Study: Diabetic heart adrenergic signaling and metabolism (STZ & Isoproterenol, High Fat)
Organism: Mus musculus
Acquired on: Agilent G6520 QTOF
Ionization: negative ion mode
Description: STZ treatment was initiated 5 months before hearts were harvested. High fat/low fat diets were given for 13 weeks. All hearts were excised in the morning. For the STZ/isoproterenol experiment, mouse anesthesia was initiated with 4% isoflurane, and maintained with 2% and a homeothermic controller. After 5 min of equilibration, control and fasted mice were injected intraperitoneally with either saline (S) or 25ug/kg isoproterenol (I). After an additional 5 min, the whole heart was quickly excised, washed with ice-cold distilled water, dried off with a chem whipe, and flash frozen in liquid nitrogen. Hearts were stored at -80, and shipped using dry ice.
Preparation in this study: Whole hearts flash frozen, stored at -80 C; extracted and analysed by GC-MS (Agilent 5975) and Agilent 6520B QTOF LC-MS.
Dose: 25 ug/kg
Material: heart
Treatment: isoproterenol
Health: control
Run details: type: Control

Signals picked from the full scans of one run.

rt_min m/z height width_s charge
10.74 279.053 2.5e3 6 -
10.74 164.967 1.5e3 38 -
10.74 217.037 1.4e3 8 -
10.74 137.026 1.3e3 9 -
10.74 233.032 8.8e2 25 -
10.76 180.916 2.8e3 50 -
10.76 383.096 2.7e3 16 -
10.76 287.044 2.1e3 9 -
10.76 136.881 8.5e2 7 -
10.77 145.049 2.6e3 32 -
10.79 134.038 1.1e3 25 -
10.79 847.476 1.0e3 20 -
10.81 174.006 1.6e3 9 -
10.81 162.949 1.3e3 42 -
10.81 302.040 1.3e3 9 -
10.81 204.956 1.0e3 25 -
10.81 150.013 9.8e2 11 -
10.81 302.118 8.6e2 7 -
10.81 848.468 8.6e2 24 -
10.82 129.011 2.4e3 8 -
10.82 441.107 1.6e3 10 1
10.82 99.001 8.3e2 9 -
10.84 773.491 1.2e3 66 -
10.84 829.468 9.0e2 83 -
10.86 878.554 1.5e3 12 1
10.86 847.462 9.5e2 18 -
10.86 198.950 8.9e2 18 -
10.87 362.797 8.4e2 15 -
10.91 820.435 2.1e3 7 -
10.91 160.051 1.6e3 10 -
10.91 344.836 8.1e2 12 -
10.92 864.541 1.6e3 98 1
10.92 262.052 1.2e3 9 -
10.92 822.435 1.1e3 38 -
10.94 549.153 3.0e3 9 1
10.94 316.105 2.5e3 11 1
10.94 437.180 2.5e3 5 -
10.94 225.078 1.3e3 9 -
10.94 548.158 1.3e3 9 -
10.94 327.216 1.2e3 115 1
